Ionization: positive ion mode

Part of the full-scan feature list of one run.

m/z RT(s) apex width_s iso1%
688.679 947 3.3e1 7 -
643.601 947 2.9e1 4 -
115.967 947 2.3e1 6 -
473.355 947 1.7e1 4 -
557.611 947 1.2e1 4 -
750.713 947 1.2e1 4 -
542.441 947 1.1e1 5 -
636.647 947 5.7e1 17 -
574.544 947 5.2e1 17 -
534.518 947 4.1e1 6 -
546.505 947 3.8e1 4 -
589.568 947 3.5e1 3 -
684.644 947 2.9e1 3 -
573.528 947 2.4e1 9 -
171.149 947 1.1e1 4 -
658.627 948 4.1e1 8 -
145.958 948 3.7e1 5 -
223.998 948 3.0e1 4 -
484.410 948 2.2e1 7 -
544.484 948 2.2e1 6 -
637.414 948 2.0e1 5 -
519.473 948 1.8e1 6 -
754.713 948 1.5e1 3 -
273.173 948 1.1e1 6 -
600.562 948 4.1e1 4 -
223.989 948 3.6e1 8 -
528.559 948 2.6e1 4 -
677.657 948 2.3e1 3 -
703.706 948 1.6e1 3 -
595.597 949 3.3e1 6 -
555.588 949 3.0e1 3 -
146.982 949 2.8e1 5 -
584.609 949 2.5e1 6 -
696.638 949 2.0e1 7 -
571.506 949 1.9e1 4 -
429.419 949 1.6e1 4 -
380.337 949 1.6e1 4 -
664.677 949 5.7e1 12 -
678.686 949 4.5e1 6 -
637.654 949 4.4e1 19 -
666.676 949 4.1e1 6 -
609.626 949 3.7e1 10 -
525.521 949 3.7e1 7 -
407.340 949 3.3e1 7 -
558.516 949 3.0e1 6 -
671.631 949 2.2e1 4 -
581.584 950 5.0e1 16 -
605.594 950 4.3e1 5 -
673.645 950 2.8e1 9 -
101.508 950 2.5e1 3 -
136.023 950 1.7e1 8 -
512.417 950 1.7e1 10 -
302.902 950 8.1e0 5 -
601.546 950 2.6e1 5 -
510.513 951 4.6e1 4 -
628.590 951 4.5e1 7 -
182.969 951 4.3e1 4 -
186.984 951 3.8e1 11 -
680.704 951 3.4e1 9 -
629.580 951 2.9e1 5 -
509.498 951 2.1e1 4 -
760.724 951 1.3e1 5 -
644.621 951 5.5e1 5 -
138.979 951 1.7e1 9 -
503.449 951 1.4e1 4 -
241.890 951 1.2e1 9 -
540.553 952 6.1e1 13 -
650.661 952 6.1e1 11 -
526.537 952 5.0e1 4 -
565.551 952 4.4e1 4 -
659.637 952 3.3e1 3 -
113.015 952 3.2e1 5 -
670.634 952 3.1e1 17 -
494.480 952 2.8e1 7 -
484.489 952 2.4e1 7 50
731.726 952 1.4e1 5 -
436.372 952 1.3e1 6 -
596.611 952 6.0e1 13 -
692.712 952 3.8e1 5 -
684.655 952 2.9e1 5 -
718.719 952 2.6e1 10 -
558.502 952 2.5e1 5 -
485.374 952 2.5e1 4 -
137.968 952 1.2e1 5 -
495.329 952 1.1e1 5 -
630.597 953 5.3e1 4 -
595.609 953 5.1e1 3 -
614.571 953 5.0e1 6 -
569.589 953 3.8e1 9 -
672.647 953 3.7e1 5 -
498.513 953 3.6e1 6 -
631.596 953 3.5e1 5 -
186.990 953 2.9e1 4 -
667.698 953 2.4e1 4 -
715.189 953 2.3e1 8 -
707.708 953 2.0e1 3 -
101.513 953 1.6e1 3 -
140.999 953 4.5e1 4 -
647.629 953 4.3e1 6 -
532.490 953 3.3e1 4 -
587.531 953 2.8e1 7 -
702.687 953 2.6e1 2 -
545.484 953 2.1e1 6 -
516.465 953 1.5e1 5 -
114.017 953 1.3e1 4 -
182.966 954 4.3e1 11 -
508.489 954 3.2e1 2 -
570.607 954 2.6e1 7 -
712.683 954 2.3e1 5 -
710.649 954 2.1e1 4 -
678.682 954 5.2e1 4 49
621.621 954 4.3e1 5 -
553.562 954 4.3e1 4 -
623.640 954 3.8e1 7 -
384.348 954 3.0e1 5 -
339.352 954 2.8e1 8 -
223.994 954 2.6e1 5 -
719.700 954 2.0e1 3 -
473.338 954 1.6e1 6 -
443.338 954 1.5e1 5 -
102.090 954 1.5e1 6 -
478.445 954 1.2e1 4 -
602.568 955 5.6e1 10 -
522.508 955 4.9e1 19 48
666.689 955 4.8e1 8 -
644.611 955 4.4e1 4 -
633.609 955 3.8e1 5 -
651.666 955 3.7e1 6 -
549.516 955 3.4e1 7 -
625.654 955 3.0e1 5 -
927.255 955 1.7e1 4 -
528.421 955 1.7e1 5 -
499.513 955 1.1e1 6 -
727.671 955 1.0e1 4 -
602.576 955 5.4e1 6 -
664.671 955 5.3e1 8 -
660.639 955 5.2e1 6 -
243.885 955 5.0e1 4 -
560.518 955 3.9e1 10 -
575.540 955 3.4e1 7 -
496.490 955 3.4e1 5 -
706.708 955 2.8e1 4 -
506.466 955 2.4e1 3 -
486.510 955 1.6e1 10 -
747.587 956 1.4e1 4 -
928.274 956 1.3e1 7 -
415.308 956 1.2e1 5 -
512.518 956 3.9e1 15 -
615.565 956 2.6e1 4 -
511.506 956 2.5e1 7 -
546.501 957 4.3e1 4 -
182.195 957 2.6e1 4 -
284.913 957 2.5e1 9 -
584.515 957 2.1e1 4 -
102.131 957 1.7e1 8 -
504.443 957 1.7e1 3 -
437.365 957 1.3e1 7 -
593.595 957 5.8e1 3 -
605.582 957 5.1e1 11 -
534.509 957 4.8e1 9 -
700.675 957 3.8e1 6 -
600.554 957 3.5e1 5 -
583.601 957 2.7e1 4 -
466.429 957 2.0e1 5 -
501.405 957 1.5e1 5 -
716.213 957 1.3e1 8 -
647.641 958 3.8e1 6 -
508.493 958 3.6e1 7 -
484.388 958 2.0e1 12 -
399.320 958 1.9e1 5 -
559.496 958 1.6e1 4 -
111.522 958 5.5e1 9 -
674.651 958 4.8e1 4 -
565.568 958 4.2e1 4 -
617.588 958 3.7e1 7 -
520.493 958 3.6e1 12 -
601.550 958 2.8e1 6 -
523.501 958 2.6e1 3 -
701.692 958 1.7e1 5 -
524.516 959 5.0e1 5 -
595.610 959 4.7e1 3 -
140.995 959 4.4e1 4 -
541.554 959 2.4e1 2 -
511.491 959 2.0e1 4 -
711.672 959 1.4e1 5 -
526.423 959 1.3e1 9 -
607.600 959 4.9e1 5 -
692.696 959 4.7e1 8 -
672.638 959 4.7e1 6 -
560.529 959 4.5e1 10 -
514.538 959 2.6e1 12 -
506.465 959 2.3e1 4 -
490.439 959 1.2e1 3 -
540.560 960 5.7e1 6 -
586.536 960 3.9e1 13 -
670.620 960 3.5e1 6 -
103.959 960 2.8e1 7 -
714.700 960 2.8e1 7 -
495.466 960 1.3e1 6 -
517.436 960 1.3e1 6 -
